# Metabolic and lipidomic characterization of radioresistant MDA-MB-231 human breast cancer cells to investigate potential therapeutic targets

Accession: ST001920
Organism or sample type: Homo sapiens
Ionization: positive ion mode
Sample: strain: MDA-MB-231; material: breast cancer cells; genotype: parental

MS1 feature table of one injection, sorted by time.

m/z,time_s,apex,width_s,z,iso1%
537.2,58,1.9e4,1,-,-
600.4,58,1.6e4,6,-,-
1043.7,58,1.6e4,2,-,-
820.7,58,3.0e4,4,1,45
718.5,58,3.0e4,8,-,-
564.1,58,2.7e4,7,-,-
703.5,58,2.7e4,10,-,-
784.0,58,2.5e4,3,-,-
1036.7,58,2.2e4,2,-,-
565.4,58,1.9e4,1,-,-
752.4,58,1.7e4,3,-,-
1038.8,58,1.7e4,2,-,-
1170.5,58,1.6e4,12,-,-
783.6,58,2.5e4,8,-,-
896.2,58,2.5e4,3,1,59
733.2,58,2.4e4,3,-,-
720.9,58,1.9e4,1,1,69
680.2,58,1.7e4,2,-,-
598.2,58,1.6e4,2,-,-
821.0,59,2.9e4,13,1,47
585.2,59,2.2e4,9,-,-
772.4,59,2.0e4,5,-,-
533.3,59,1.9e4,3,-,-
1008.3,59,1.6e4,1,-,-
784.2,59,3.0e4,2,-,-
818.1,59,2.6e4,2,-,-
790.5,59,2.3e4,6,1,77
835.0,59,2.0e4,8,-,-
1072.5,59,1.7e4,1,-,-
624.6,59,1.6e4,10,-,-
623.0,59,1.6e4,6,-,-
759.6,59,3.3e4,4,-,-
762.5,59,3.2e4,10,1,48
1167.9,59,1.9e4,3,-,-
641.0,59,1.8e4,12,-,-
766.6,59,1.8e4,3,-,-
1057.6,59,1.8e4,1,-,-
987.4,59,1.6e4,4,-,-
579.1,59,2.7e4,3,-,-
799.7,59,2.2e4,8,-,-
593.3,59,2.0e4,1,-,-
815.5,59,1.9e4,1,-,-
1055.9,59,1.7e4,7,-,-
945.1,59,1.6e4,3,1,64
1086.0,59,1.6e4,1,-,-
642.0,59,1.6e4,4,-,-
808.6,59,2.9e4,12,1,63
594.1,59,2.1e4,1,-,-
1071.8,59,2.0e4,4,-,-
1038.3,59,1.9e4,15,-,-
722.4,59,1.9e4,2,-,-
921.5,59,1.8e4,1,-,-
821.3,59,2.9e4,3,1,70
822.8,59,2.2e4,3,-,-
763.4,59,2.2e4,8,-,-
718.7,59,2.1e4,1,-,-
826.5,59,1.8e4,2,-,-
684.1,59,1.7e4,5,-,-
987.5,59,1.6e4,2,-,-
594.9,59,3.2e4,1,-,-
1034.2,59,2.3e4,15,-,-
561.2,59,2.0e4,4,-,-
813.7,59,1.8e4,5,-,-
834.8,59,1.6e4,1,-,-
1034.4,59,2.1e4,1,-,-
792.5,59,2.1e4,12,1,65
642.0,59,1.6e4,4,-,-
748.7,60,2.2e4,1,-,-
797.7,60,1.8e4,2,-,-
616.8,60,1.7e4,4,-,-
836.7,60,1.7e4,2,-,-
1036.2,60,2.7e4,18,-,-
822.7,60,2.2e4,5,-,-
577.4,60,2.1e4,7,-,-
537.1,60,1.9e4,6,-,-
1061.3,60,1.7e4,3,-,-
600.8,60,1.6e4,4,-,-
792.7,60,1.6e4,2,-,-
532.2,60,3.1e4,10,-,-
810.7,60,2.4e4,2,-,-
1037.6,60,2.2e4,8,-,-
596.9,60,1.8e4,1,-,-
730.5,60,1.8e4,8,-,-
897.0,60,1.6e4,3,-,-
508.6,60,2.6e4,11,-,-
808.3,60,2.6e4,3,-,-
832.9,60,2.1e4,3,-,-
626.7,60,2.1e4,7,-,-
816.6,60,3.2e4,4,-,-
798.6,60,2.3e4,11,-,-
704.7,60,2.2e4,4,-,-
806.4,60,2.1e4,15,-,-
612.8,60,2.0e4,9,-,-
756.4,60,1.9e4,3,-,-
597.4,60,1.8e4,2,-,-
677.0,60,1.8e4,6,-,-
596.2,60,1.6e4,5,-,-
1060.2,60,1.6e4,3,-,-
721.2,60,2.3e4,4,-,-
775.2,60,2.2e4,2,-,-
